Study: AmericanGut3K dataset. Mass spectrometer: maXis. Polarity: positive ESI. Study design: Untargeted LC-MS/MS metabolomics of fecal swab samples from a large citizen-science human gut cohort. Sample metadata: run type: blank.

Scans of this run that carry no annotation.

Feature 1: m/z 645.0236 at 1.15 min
• (645.0200, 100)
• (591.9224, 49)
• (508.8098, 48)
• (360.8650, 47)
• (578.2253, 41)
• (581.9576, 38)
• (440.8535, 37)
• (314.7792, 34)
• (482.9295, 34)
• (299.9725, 33)
• (245.9387, 30)
• (384.9505, 30)
• (548.9638, 30)
• (541.7960, 29)

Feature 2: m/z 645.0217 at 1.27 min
• (118.0493, 100)
• (207.0541, 66)
• (527.8539, 31)
• (587.4495, 27)
• (594.8412, 27)
• (359.9689, 23)
• (502.8893, 23)
• (410.8561, 19)
• (464.8830, 19)

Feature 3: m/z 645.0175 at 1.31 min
• (645.0133, 100)
• (378.8820, 17)
• (455.0616, 17)
• (592.7670, 17)
• (466.8720, 14)
• (341.9058, 13)
• (453.4848, 13)
• (422.8753, 11)
• (412.7695, 10)
• (634.1080, 10)
• (451.7728, 9)
• (412.9015, 9)
• (476.9503, 9)
• (495.8763, 9)

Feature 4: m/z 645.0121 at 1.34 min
• (645.0113, 100)
• (610.9523, 29)
• (390.8168, 24)
• (569.8870, 18)
• (248.8777, 17)
• (280.8953, 17)
• (478.0302, 16)

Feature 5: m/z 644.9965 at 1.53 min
• (367.9373, 100)
• (480.2839, 87)
• (640.9560, 70)
• (436.8473, 61)
• (466.0245, 61)
• (393.9716, 54)
• (476.9566, 54)
• (592.9034, 50)
• (432.8152, 48)
• (516.7648, 48)
• (520.7410, 46)
• (466.8148, 41)
• (582.0106, 39)
• (352.8473, 35)

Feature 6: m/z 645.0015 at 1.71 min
• (478.9626, 100)
• (543.9114, 69)
• (641.4961, 69)
• (434.8214, 58)
• (511.1504, 42)
• (513.8854, 40)
• (418.7831, 38)
• (641.1873, 38)
• (238.9816, 36)
• (611.1395, 35)

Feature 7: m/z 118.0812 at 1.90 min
• (105.5211, 100)

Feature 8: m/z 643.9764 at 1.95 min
• (569.2431, 100)
• (324.9531, 65)
• (602.0253, 65)
• (257.9682, 58)
• (417.9652, 56)
• (551.9513, 56)
• (569.8365, 56)
• (505.9931, 51)
• (452.8086, 49)
• (533.9510, 47)
• (348.9391, 44)
• (97.0218, 42)
• (336.0794, 42)
• (279.0077, 40)

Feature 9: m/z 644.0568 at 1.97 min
• (641.0057, 100)
• (522.8408, 84)
• (239.9291, 58)
• (560.5439, 58)
• (641.9919, 54)
• (235.8719, 52)
• (436.9287, 52)
• (550.3923, 52)
• (234.8897, 50)
• (436.9814, 50)
• (548.8978, 44)
• (622.0081, 42)
• (237.0961, 40)
• (389.6973, 40)

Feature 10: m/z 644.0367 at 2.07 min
• (468.5114, 100)
• (582.0082, 91)
• (226.9126, 82)
• (602.0136, 79)
• (139.9525, 74)
• (285.9985, 65)
• (330.8445, 65)
• (546.8635, 65)
• (265.9020, 62)
• (453.1385, 59)
• (459.0298, 59)
• (371.8386, 50)
• (221.9333, 47)
• (403.1302, 47)

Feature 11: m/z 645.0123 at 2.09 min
• (324.9536, 100)
• (498.7979, 92)
• (314.0209, 90)
• (354.0241, 87)
• (531.8484, 85)
• (581.0408, 82)
• (185.9508, 69)
• (431.1804, 64)
• (533.0107, 62)
• (550.8671, 62)
• (573.1870, 62)
• (488.8943, 59)
• (350.9418, 56)
• (430.1208, 56)

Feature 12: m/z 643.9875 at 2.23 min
• (349.9431, 100)
• (548.7476, 96)
• (596.4631, 80)
• (462.8730, 71)
• (494.5114, 71)
• (490.7391, 67)
• (521.9000, 64)
• (259.9720, 62)
• (496.9490, 60)
• (341.1791, 58)
• (408.9165, 58)
• (283.9633, 53)
• (388.7974, 53)
• (572.2411, 51)

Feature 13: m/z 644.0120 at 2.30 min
• (548.7963, 100)
• (356.1137, 84)
• (304.0170, 82)
• (455.9834, 79)
• (80.9494, 76)
• (524.8319, 76)
• (627.0471, 74)
• (539.0316, 71)
• (202.9087, 68)
• (603.0214, 68)
• (326.8911, 66)
• (442.8745, 63)
• (503.8015, 63)
• (474.8116, 60)

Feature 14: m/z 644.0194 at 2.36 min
• (644.0106, 100)
• (396.0227, 10)
• (435.9949, 10)
• (361.9196, 9)
• (510.5503, 7)
• (552.8788, 7)
• (237.9520, 6)
• (606.1243, 6)
• (432.9230, 6)
• (590.1202, 6)
• (597.9424, 6)
• (598.1615, 6)
• (355.8463, 5)
• (465.8823, 5)

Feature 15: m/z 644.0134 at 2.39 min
• (644.0051, 100)
• (204.9774, 8)
• (313.2033, 8)
• (492.8392, 8)
• (234.0688, 8)
• (641.0093, 8)
• (474.8754, 7)
• (470.9272, 7)
• (472.7609, 7)
• (528.0887, 7)
• (585.2866, 7)
• (355.2136, 7)
• (504.7834, 7)
• (527.9006, 6)

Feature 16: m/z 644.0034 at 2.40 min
• (644.0049, 100)
• (358.9283, 8)
• (335.3566, 8)
• (580.9927, 8)
• (163.0393, 8)
• (612.8290, 7)
• (254.1769, 7)
• (472.9319, 7)
• (557.6716, 6)
• (622.0279, 6)
• (336.8752, 6)
• (374.8527, 6)
• (431.8741, 5)
• (460.8745, 5)

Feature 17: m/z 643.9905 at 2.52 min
• (384.9472, 100)
• (468.9115, 100)
• (436.8529, 93)
• (533.9557, 93)
• (426.8876, 88)
• (443.9738, 85)
• (327.9731, 83)
• (226.9436, 73)
• (584.1928, 73)
• (575.8883, 71)
• (479.0829, 68)
• (594.8397, 68)
• (288.9185, 66)
• (477.8489, 63)

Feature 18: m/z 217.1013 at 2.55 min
• (217.1037, 100)
• (147.9795, 11)
• (149.0104, 11)
• (161.0371, 10)
• (111.0466, 10)
• (198.0316, 9)
• (198.1938, 9)
• (133.9234, 8)
• (202.0275, 8)
• (177.0054, 6)

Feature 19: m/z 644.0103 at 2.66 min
• (644.0047, 100)
• (482.9307, 15)
• (507.1169, 12)
• (553.0771, 11)
• (445.9104, 11)
• (367.0717, 10)
• (290.9186, 10)
• (526.8212, 9)
• (569.1093, 9)
• (338.3968, 9)
• (489.0316, 9)
• (600.8917, 9)
• (185.0395, 8)
• (341.0292, 7)

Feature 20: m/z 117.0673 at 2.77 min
• (117.0700, 100)
• (115.0504, 21)
• (91.0509, 10)

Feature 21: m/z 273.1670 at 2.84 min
• (273.1689, 100)
• (185.9969, 8)
• (228.9950, 7)
• (164.0611, 7)
• (135.1242, 5)
• (179.1059, 5)
• (255.0662, 4)

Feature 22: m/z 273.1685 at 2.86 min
• (273.1686, 100)
• (250.9206, 8)
• (210.0989, 7)
• (230.1384, 6)
• (248.9388, 6)
• (132.0523, 6)
• (214.9215, 6)
• (161.0974, 5)
• (221.0692, 5)
• (239.9973, 5)
• (228.9629, 5)
• (271.1248, 5)
• (195.1350, 4)
• (117.8913, 3)

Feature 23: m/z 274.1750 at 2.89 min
• (172.2117, 100)
• (216.0619, 84)
• (229.0965, 82)
• (205.0863, 74)
• (253.0460, 74)
• (219.2080, 68)
• (179.0867, 66)
• (193.0172, 63)
• (121.0691, 58)
• (171.0325, 53)
• (159.0614, 45)

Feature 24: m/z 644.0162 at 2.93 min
• (644.0081, 100)
• (551.1518, 17)
• (435.9897, 15)
• (515.4522, 11)
• (453.4398, 10)
• (177.0483, 10)
• (536.9205, 9)
• (432.8249, 9)
• (641.8939, 9)
• (548.8364, 9)
• (217.0024, 8)
• (329.9641, 8)
• (443.1659, 8)
• (478.2390, 8)

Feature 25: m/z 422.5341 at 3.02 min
• (377.0191, 100)
• (391.8691, 61)
• (306.0423, 44)
• (220.9672, 43)
• (165.0185, 41)
• (405.2653, 41)
• (243.8862, 39)
• (148.9694, 37)
• (289.9404, 35)
• (167.0211, 33)
• (131.0058, 30)
• (170.0309, 30)
• (288.9317, 30)
• (176.0249, 29)

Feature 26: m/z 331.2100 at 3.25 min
• (331.2065, 100)
• (212.9857, 10)
• (240.8902, 10)
• (303.0199, 10)
• (232.9670, 10)
• (304.9886, 9)
• (255.0509, 9)
• (79.0547, 8)
• (238.1478, 8)
• (280.9386, 8)
• (278.1141, 7)
• (118.9792, 7)
• (285.0635, 7)
• (313.0571, 7)

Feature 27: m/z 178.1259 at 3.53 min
• (167.0195, 100)
• (149.0183, 98)
• (131.0013, 80)
• (132.0431, 52)
• (129.0626, 48)
• (100.0738, 41)
• (117.9517, 41)
• (157.0605, 41)
• (119.0483, 26)

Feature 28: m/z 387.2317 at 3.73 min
• (387.2366, 100)
• (294.9880, 21)
• (187.0532, 17)
• (82.9471, 16)
• (134.9882, 14)
• (282.7536, 14)
• (325.1933, 14)
• (344.9164, 12)
• (311.1530, 11)
• (331.0851, 10)
• (286.8864, 9)
• (371.2242, 9)

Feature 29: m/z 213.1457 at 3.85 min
• (213.1468, 100)
• (195.1214, 22)
• (200.0990, 10)
• (149.9383, 8)
• (141.0850, 7)
• (177.1262, 7)
• (197.1140, 7)
• (122.1100, 6)

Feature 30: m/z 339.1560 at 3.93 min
• (339.1560, 100)
• (177.0068, 21)
• (195.0173, 15)
• (302.9775, 13)
• (240.9610, 12)
• (167.0891, 11)
• (272.0660, 11)
• (245.0734, 10)
• (263.0084, 10)
• (334.1287, 10)
• (203.1093, 10)
• (195.1065, 9)
• (337.1694, 9)
• (202.1659, 8)

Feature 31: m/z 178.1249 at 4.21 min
• (178.1214, 100)
• (119.0502, 24)
• (167.0178, 13)
• (173.9825, 11)
• (172.9789, 11)
• (149.0170, 10)
• (124.9468, 9)
• (141.9723, 9)
• (112.9909, 9)
• (171.0764, 9)
• (136.1062, 8)
• (142.9628, 6)

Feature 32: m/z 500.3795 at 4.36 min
• (117.0918, 100)
• (483.3553, 58)
• (500.3822, 56)
• (233.1742, 50)
• (175.1332, 33)
• (291.2179, 14)
• (99.0777, 13)
• (420.0952, 11)
• (484.3651, 10)
• (202.0105, 10)
• (326.8761, 10)
• (309.2245, 9)
• (381.0063, 9)
• (223.0035, 9)

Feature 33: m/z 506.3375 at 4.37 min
• (506.3413, 100)
• (252.1368, 12)
• (295.0324, 11)
• (412.9644, 11)
• (278.9606, 10)
• (399.9165, 10)
• (209.0206, 9)
• (149.0162, 9)
• (463.3395, 9)
• (471.9489, 8)
• (446.9676, 8)
• (375.0547, 7)
• (273.1564, 7)
• (234.9329, 7)

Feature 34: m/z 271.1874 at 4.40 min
• (271.1875, 100)
• (131.0013, 13)
• (170.0140, 11)
• (215.0231, 11)
• (244.2198, 11)
• (249.9667, 11)
• (248.0331, 11)
• (161.9847, 10)
• (212.0074, 9)
• (199.1094, 8)
• (204.9473, 7)
• (151.1471, 7)
• (154.1274, 6)
• (253.1670, 6)

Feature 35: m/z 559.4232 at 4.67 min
• (117.0921, 100)
• (541.3925, 84)
• (542.3868, 45)
• (233.1667, 35)
• (175.1375, 31)
• (349.2576, 27)
• (291.2150, 26)
• (328.8999, 22)
• (197.1154, 18)
• (168.8604, 17)
• (333.1632, 16)
• (541.2905, 16)
• (277.8775, 16)
• (511.0179, 16)

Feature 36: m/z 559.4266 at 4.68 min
• (175.1308, 100)
• (541.3927, 87)
• (542.4023, 82)
• (117.0911, 57)
• (233.1742, 30)
• (349.2526, 20)
• (559.4244, 20)
• (525.9006, 18)
• (540.5200, 18)
• (491.3129, 18)
• (149.0204, 17)
• (334.9287, 17)
• (99.0773, 16)
• (285.9683, 15)

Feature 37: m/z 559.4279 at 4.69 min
• (175.1299, 100)
• (541.3969, 82)
• (117.0903, 50)
• (559.4235, 44)
• (233.1781, 32)
• (542.3986, 26)
• (261.9808, 21)
• (543.0223, 18)
• (208.9433, 16)
• (131.0047, 15)
• (176.1363, 15)
• (466.3463, 15)
• (335.9298, 15)
• (379.9235, 15)

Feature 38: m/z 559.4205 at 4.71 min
• (541.3887, 100)
• (233.1768, 70)
• (559.4249, 67)
• (278.9284, 23)
• (349.2584, 22)
• (225.7636, 17)
• (506.0428, 17)
• (464.0311, 16)
• (298.1772, 16)
• (117.0916, 15)
• (175.1278, 15)
• (483.3740, 15)
• (488.9690, 15)
• (354.0608, 14)

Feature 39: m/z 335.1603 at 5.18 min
• (335.1568, 100)
• (197.1591, 9)
• (157.0303, 9)
• (156.9852, 7)
• (299.2010, 7)
• (129.0541, 6)
• (248.9531, 6)
• (293.0518, 6)
• (333.1664, 6)
• (329.0275, 5)
• (333.1283, 5)
• (227.1890, 5)
• (253.0108, 5)
• (145.0614, 4)

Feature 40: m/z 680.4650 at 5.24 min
• (680.4548, 100)
• (133.0569, 24)
• (527.1312, 23)
• (497.9467, 22)
• (207.1010, 21)
• (393.1132, 20)
• (541.6895, 17)
• (317.0406, 16)
• (547.0259, 16)
• (614.4422, 16)
• (140.9124, 15)
• (204.8827, 15)
• (269.9588, 15)
• (347.1188, 15)

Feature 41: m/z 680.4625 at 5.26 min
• (680.4641, 100)
• (621.9999, 6)
• (677.4734, 6)
• (118.0951, 5)
• (676.5120, 5)
• (296.1905, 5)
• (623.9711, 5)
• (628.4777, 5)
• (528.8303, 5)
• (117.0915, 5)
• (585.0268, 5)
• (568.2554, 4)
• (533.0003, 4)
• (142.9376, 4)

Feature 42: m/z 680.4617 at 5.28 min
• (680.4604, 100)
• (622.0900, 7)
• (101.1031, 6)
• (594.3887, 5)
• (234.1773, 5)
• (371.2052, 5)
• (677.3462, 5)
• (334.9420, 4)
• (426.4818, 4)
• (659.4780, 4)
• (539.9695, 4)
• (276.0403, 4)
• (625.0006, 4)
• (117.9563, 4)

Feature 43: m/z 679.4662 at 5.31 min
• (679.4611, 100)
• (642.4033, 3)
• (592.8721, 3)
• (242.9629, 2)
• (102.0703, 2)
• (155.0172, 2)
• (351.2637, 2)
• (151.0050, 2)
• (197.1128, 2)
• (235.0960, 2)
• (115.0737, 2)
• (447.3073, 2)
• (274.1671, 2)
• (536.0527, 2)

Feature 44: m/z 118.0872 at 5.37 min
• (118.0860, 100)
• (117.0704, 18)
• (118.1238, 6)

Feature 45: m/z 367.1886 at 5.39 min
• (367.1841, 100)
• (335.6799, 10)
• (87.0358, 9)
• (337.2166, 9)
• (145.9661, 9)
• (155.0601, 8)
• (304.9952, 7)
• (326.9709, 7)
• (117.0916, 7)
• (175.0359, 6)
• (174.0364, 6)
• (244.9650, 6)
• (304.8337, 5)
• (320.0909, 5)

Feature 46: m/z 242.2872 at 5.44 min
• (242.2853, 100)
• (224.1616, 7)
• (143.1064, 7)
• (157.0995, 5)
• (109.0992, 4)
• (165.0667, 4)
• (155.9743, 3)
• (157.0142, 3)

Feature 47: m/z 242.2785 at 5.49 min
• (223.1722, 100)
• (145.0994, 97)
• (149.0101, 89)
• (85.1002, 57)
• (135.1182, 54)
• (147.9978, 54)

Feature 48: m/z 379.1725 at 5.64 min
• (377.0416, 100)
• (377.3792, 93)
• (208.9480, 91)
• (131.0284, 84)
• (273.1312, 84)
• (217.0579, 78)
• (227.2005, 67)
• (316.8020, 67)
• (305.1096, 64)
• (352.9604, 64)
• (96.0419, 60)
• (356.9867, 60)
• (159.0787, 58)
• (191.1398, 58)

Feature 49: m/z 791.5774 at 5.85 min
• (117.0920, 100)
• (175.1336, 62)
• (789.4650, 36)
• (269.0738, 30)
• (274.1097, 29)
• (115.0745, 27)
• (751.0179, 27)
• (131.0012, 25)
• (353.0061, 25)
• (506.7730, 25)
• (584.5113, 24)
• (282.9210, 22)
• (555.9655, 22)
• (192.9945, 21)

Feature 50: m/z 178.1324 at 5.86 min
• (119.0502, 100)
• (131.0013, 40)
• (137.9685, 36)
• (91.0542, 24)
• (167.0255, 21)
• (165.0190, 20)
• (120.9075, 17)

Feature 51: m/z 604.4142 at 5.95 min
• (604.4166, 100)
• (568.2122, 50)
• (455.1508, 44)
• (599.8480, 41)
• (544.8533, 40)
• (600.6771, 39)
• (363.2001, 37)
• (589.0917, 35)
• (342.3035, 32)
• (304.9824, 30)
• (383.9192, 30)
• (285.9771, 28)
• (599.1377, 27)
• (392.9814, 26)

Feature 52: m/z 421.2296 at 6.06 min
• (421.2274, 100)
• (146.9826, 14)
• (419.1747, 12)
• (227.1884, 9)
• (227.9000, 8)
• (228.2154, 8)
• (153.0937, 7)
• (169.0777, 7)
• (120.9741, 6)
• (204.0443, 6)
• (283.1835, 6)
• (304.1851, 6)
• (321.1480, 6)
• (355.0943, 6)

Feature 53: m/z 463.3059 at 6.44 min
• (463.3044, 100)
• (230.1338, 9)
• (461.2541, 8)
• (283.1414, 7)
• (265.0010, 7)
• (422.8408, 7)
• (440.8432, 6)
• (155.0123, 5)
• (179.1057, 5)
• (324.9599, 5)
• (227.2001, 5)
• (429.2188, 5)
• (346.2343, 4)
• (460.1671, 4)

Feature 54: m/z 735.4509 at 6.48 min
• (735.4542, 100)
• (731.5153, 14)
• (357.1472, 12)
• (733.4433, 12)
• (631.4066, 11)
• (200.9925, 10)
• (732.5069, 9)
• (87.0428, 8)
• (304.0845, 8)
• (196.1039, 8)
• (567.0125, 8)
• (204.9148, 7)
• (232.0239, 7)
• (88.0463, 7)

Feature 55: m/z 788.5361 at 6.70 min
• (184.0727, 100)
• (786.5972, 73)
• (788.5474, 67)
• (87.0443, 49)
• (88.0489, 12)
• (695.9882, 11)
• (747.5060, 10)
• (426.0159, 10)
• (289.1382, 9)
• (341.2374, 9)
• (715.9467, 9)
• (715.0038, 8)
• (719.6853, 8)
• (776.0873, 8)

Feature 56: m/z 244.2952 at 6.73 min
• (242.2886, 100)
• (170.9484, 40)
• (204.9942, 37)
• (242.2623, 27)
• (242.1582, 23)
• (124.0840, 20)

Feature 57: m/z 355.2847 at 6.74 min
• (355.2799, 100)
• (331.3029, 19)
• (349.3210, 8)
• (117.0714, 7)
• (131.0882, 6)
• (144.0774, 4)
• (353.2613, 4)
• (149.0963, 4)
• (333.3003, 4)
• (123.1184, 4)
• (350.3009, 4)
• (90.9728, 4)
• (187.1101, 4)
• (292.9419, 4)

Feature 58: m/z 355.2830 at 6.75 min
• (355.2806, 100)
• (331.3021, 40)
• (313.2872, 13)
• (349.3072, 7)
• (147.0879, 6)
• (294.8444, 6)
• (159.1144, 6)
• (161.0973, 6)
• (318.1577, 6)
• (179.0766, 5)
• (353.3127, 5)
• (77.0095, 5)
• (160.0804, 5)
• (293.2083, 5)

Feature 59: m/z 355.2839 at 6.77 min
• (355.2807, 100)
• (331.3016, 18)
• (313.2951, 11)
• (353.1996, 7)
• (99.0656, 6)
• (221.0403, 6)
• (290.1894, 6)
• (115.0575, 5)
• (279.2281, 5)
• (339.2639, 5)
• (75.0225, 4)
• (85.0491, 4)
• (148.0889, 4)
• (230.1407, 4)

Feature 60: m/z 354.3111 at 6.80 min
• (331.3078, 100)
• (261.2161, 47)
• (121.0695, 37)
• (132.9835, 37)
• (313.2924, 37)
• (75.0242, 36)
• (332.2922, 34)
• (173.0502, 30)
• (313.2360, 29)
• (352.1765, 29)
• (175.0295, 27)
• (83.0116, 26)
• (352.3229, 26)
• (258.8916, 25)

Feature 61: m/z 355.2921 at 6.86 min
• (331.3004, 100)
• (75.0244, 42)
• (114.0737, 31)
• (304.2707, 29)
• (111.1155, 28)
• (145.1046, 27)
• (245.0324, 25)
• (119.0528, 24)
• (197.0930, 24)
• (77.0083, 23)
• (310.3455, 22)
• (353.1638, 22)
• (100.0614, 21)
• (136.9286, 20)

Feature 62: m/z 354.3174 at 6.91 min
• (331.3019, 100)
• (332.3160, 42)
• (313.2998, 31)
• (331.3432, 24)
• (131.0878, 22)
• (95.0172, 22)
• (213.1298, 21)
• (76.9977, 18)
• (333.3247, 17)
• (335.1374, 16)
• (314.2978, 16)
• (331.2621, 16)

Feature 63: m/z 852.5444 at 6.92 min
• (849.5937, 100)
• (88.0495, 85)
• (805.5443, 83)
• (471.0215, 80)
• (536.8284, 80)
• (233.1089, 72)
• (337.2722, 61)
• (617.0264, 57)
• (620.9767, 57)
• (837.8213, 57)
• (848.6130, 52)
• (850.4692, 50)
• (850.7501, 50)
• (278.9562, 48)

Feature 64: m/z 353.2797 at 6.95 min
• (331.3007, 100)
• (353.2844, 41)
• (313.2686, 32)
• (332.3033, 28)
• (95.0151, 27)
• (243.0952, 17)
• (117.0758, 16)
• (189.1704, 16)
• (165.0882, 15)
• (235.0472, 15)
• (314.0710, 14)
• (124.0869, 13)
• (236.0778, 13)
• (149.0677, 13)

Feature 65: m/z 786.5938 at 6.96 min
• (184.0737, 100)
• (185.0830, 28)
• (786.5975, 14)
• (619.1914, 8)
• (86.0978, 7)
• (733.9995, 7)
• (458.1488, 7)
• (318.9938, 6)
• (87.0377, 6)
• (664.3618, 5)
• (318.9104, 5)
• (524.5148, 5)
• (146.0908, 5)
• (271.0815, 5)

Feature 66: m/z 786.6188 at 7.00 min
• (184.0750, 100)
• (166.0620, 17)
• (254.1394, 9)
• (429.1840, 9)
• (196.8673, 7)
• (249.1091, 6)
• (124.9999, 6)
• (454.9983, 6)
• (744.8257, 6)
• (510.1941, 5)
• (698.5012, 5)
• (659.3935, 5)
• (233.1704, 5)
• (739.4839, 5)

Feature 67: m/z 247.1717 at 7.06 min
• (124.0878, 100)
• (125.0885, 13)
• (230.1312, 13)
• (148.0862, 12)
• (212.1466, 11)
• (149.0185, 7)
• (206.1366, 5)

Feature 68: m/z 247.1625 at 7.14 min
• (124.0866, 100)
• (247.1614, 17)
• (125.0875, 11)
• (148.0844, 9)
• (206.1426, 8)
• (107.9656, 7)
• (107.0603, 7)
• (175.9057, 6)
• (149.0886, 5)

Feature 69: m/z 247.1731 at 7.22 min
• (124.0855, 100)
• (125.0887, 13)
• (166.1142, 12)
• (188.0603, 10)
• (247.1767, 10)
• (107.0651, 9)
• (206.1489, 7)
• (219.0720, 5)

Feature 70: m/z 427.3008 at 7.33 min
• (427.3044, 100)
• (284.8190, 9)
• (279.2427, 7)
• (334.2668, 7)
• (310.9739, 7)
• (313.0501, 6)
• (315.1297, 6)
• (128.1091, 6)
• (224.0930, 5)
• (343.0020, 5)
• (404.2839, 5)
• (222.0993, 4)
• (389.2499, 4)
• (425.4137, 4)

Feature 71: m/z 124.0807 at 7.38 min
• (97.0657, 100)
• (108.9556, 86)

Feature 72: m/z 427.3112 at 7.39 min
• (427.3062, 100)
• (425.3460, 10)
• (419.8075, 10)
• (297.2455, 10)
• (422.2186, 9)
• (82.9472, 9)
• (410.3283, 7)
• (137.1306, 6)
• (349.3307, 5)
• (272.9926, 5)
• (291.2215, 4)
• (317.1042, 4)

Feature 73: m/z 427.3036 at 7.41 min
• (427.3006, 100)
• (304.7960, 10)
• (166.0829, 8)
• (228.2287, 8)
• (355.2891, 8)

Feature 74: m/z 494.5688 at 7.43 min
• (494.5694, 100)
• (307.0066, 10)
• (87.0429, 8)
• (175.1474, 8)
• (438.2279, 7)
• (492.4452, 7)
• (254.9747, 6)
• (184.8849, 5)
• (469.8877, 5)
• (479.3866, 5)
• (492.5129, 5)
• (274.2406, 5)
• (410.6976, 5)

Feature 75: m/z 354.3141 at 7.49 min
• (331.3040, 100)
• (117.0743, 29)
• (313.2953, 23)
• (332.3065, 21)
• (131.0866, 19)
• (215.0783, 13)
• (352.1794, 12)
• (118.0784, 11)
• (141.1076, 10)
• (332.2739, 10)
• (147.0609, 9)
• (352.3642, 9)
• (238.0776, 8)
• (113.0760, 8)

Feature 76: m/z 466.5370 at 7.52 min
• (466.5383, 100)
• (146.0564, 13)
• (421.3611, 11)
• (87.0441, 11)
• (372.0989, 11)
• (133.0827, 10)
• (133.1039, 9)
• (134.0852, 9)
• (278.8101, 9)
• (383.1331, 8)
• (85.1018, 7)
• (406.7945, 7)
• (408.7606, 6)
• (239.1477, 5)

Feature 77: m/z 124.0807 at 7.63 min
• (100.9421, 100)

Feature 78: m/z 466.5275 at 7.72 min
• (324.7989, 100)
• (189.8873, 91)
• (464.5070, 91)
• (283.0295, 88)
• (395.7957, 84)
• (464.2676, 81)
• (281.0471, 75)
• (173.0945, 66)
• (349.2021, 66)
• (239.1450, 63)
• (278.8205, 59)
• (421.3543, 56)
• (284.8228, 53)
• (399.4902, 53)

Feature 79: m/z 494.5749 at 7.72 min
• (492.3408, 100)
• (242.2808, 70)
• (155.0158, 63)
• (234.9704, 62)
• (271.3186, 58)
• (205.1057, 52)
• (187.0398, 48)
• (98.9851, 47)
• (101.0711, 43)
• (454.9669, 43)
• (419.2324, 40)
• (87.0453, 35)
• (300.8319, 35)
• (439.2881, 35)

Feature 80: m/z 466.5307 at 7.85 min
• (466.5330, 100)
• (133.0890, 8)
• (429.2784, 7)
• (453.3093, 6)
• (189.0616, 5)
• (239.1478, 5)
• (293.3044, 5)
• (314.2259, 5)
• (267.1405, 4)
• (347.2200, 4)
• (422.3471, 4)
• (227.1989, 3)
• (463.1126, 3)
• (464.4607, 3)

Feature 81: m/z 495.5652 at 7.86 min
• (495.5668, 100)
• (433.9150, 13)
• (87.0443, 11)
• (457.3448, 11)
• (297.1523, 11)
• (476.2957, 10)
• (98.9826, 10)
• (214.1423, 9)
• (109.0445, 8)
• (242.2877, 8)
• (435.3754, 8)
• (456.0468, 8)
• (458.3381, 8)
• (460.4760, 8)

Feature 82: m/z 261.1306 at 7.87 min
• (175.0620, 100)
• (147.0698, 70)
• (261.1284, 48)
• (189.0750, 26)
• (203.0718, 26)
• (243.8800, 25)
• (229.1419, 21)

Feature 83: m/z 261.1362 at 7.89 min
• (175.0615, 100)
• (171.0983, 67)

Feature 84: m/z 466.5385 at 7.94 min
• (466.5351, 100)
• (290.7230, 7)
• (246.9323, 6)
• (222.2218, 6)
• (284.7989, 6)
• (379.1410, 6)
• (242.2817, 5)
• (464.3204, 5)
• (397.9958, 5)
• (442.2088, 5)
• (421.3406, 5)
• (453.4147, 5)
• (464.0184, 5)
• (163.1083, 4)

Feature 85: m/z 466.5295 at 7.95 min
• (466.5364, 100)
• (239.1494, 9)
• (126.0218, 5)
• (464.2430, 5)
• (89.0587, 5)
• (323.2758, 5)
• (191.9504, 4)
• (463.7097, 4)
• (217.0728, 4)
• (146.9149, 4)
• (224.0650, 4)
• (439.8554, 4)
• (385.7454, 3)
• (423.3628, 3)

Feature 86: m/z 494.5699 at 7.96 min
• (494.5660, 100)
• (315.2394, 3)
• (333.7725, 3)
• (366.7767, 3)
• (492.4726, 3)
• (285.1922, 3)
• (205.0512, 3)
• (368.2850, 3)
• (492.5409, 3)
• (171.0128, 3)
• (173.0205, 3)
• (98.9825, 2)
• (307.1913, 2)
• (422.0412, 2)

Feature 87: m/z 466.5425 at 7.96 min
• (274.2490, 100)
• (129.0685, 94)
• (123.0326, 79)
• (392.1610, 74)
• (240.2690, 68)
• (423.5083, 68)
• (177.1087, 65)
• (209.0291, 65)
• (302.8325, 65)
• (333.2079, 65)
• (447.0746, 59)
• (227.2014, 56)
• (421.3569, 56)
• (240.1471, 53)

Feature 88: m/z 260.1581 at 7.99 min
• (135.1317, 100)
• (188.0672, 60)
• (218.8673, 53)
• (184.8961, 47)
• (175.0679, 34)

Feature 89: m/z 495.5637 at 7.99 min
• (495.5704, 100)
• (440.8442, 13)
• (125.1014, 10)
• (160.0987, 9)
• (432.3347, 9)
• (492.4207, 8)
• (87.0463, 7)
• (436.2256, 7)
• (493.4949, 7)
• (142.1786, 6)
• (493.2566, 6)
• (444.9738, 6)
• (493.3062, 6)
• (264.2758, 6)

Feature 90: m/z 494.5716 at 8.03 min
• (494.5660, 100)
• (98.9836, 5)
• (187.0360, 5)
• (336.9641, 4)
• (464.6504, 4)
• (492.5493, 4)
• (166.0887, 3)
• (428.2494, 3)
• (492.1387, 3)
• (202.9537, 2)
• (242.2746, 2)
• (284.0380, 2)
• (313.1789, 2)
• (359.2766, 2)

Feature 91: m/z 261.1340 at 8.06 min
• (175.0607, 100)
• (188.0714, 48)
• (259.1301, 36)
• (150.9786, 31)
• (236.7581, 29)
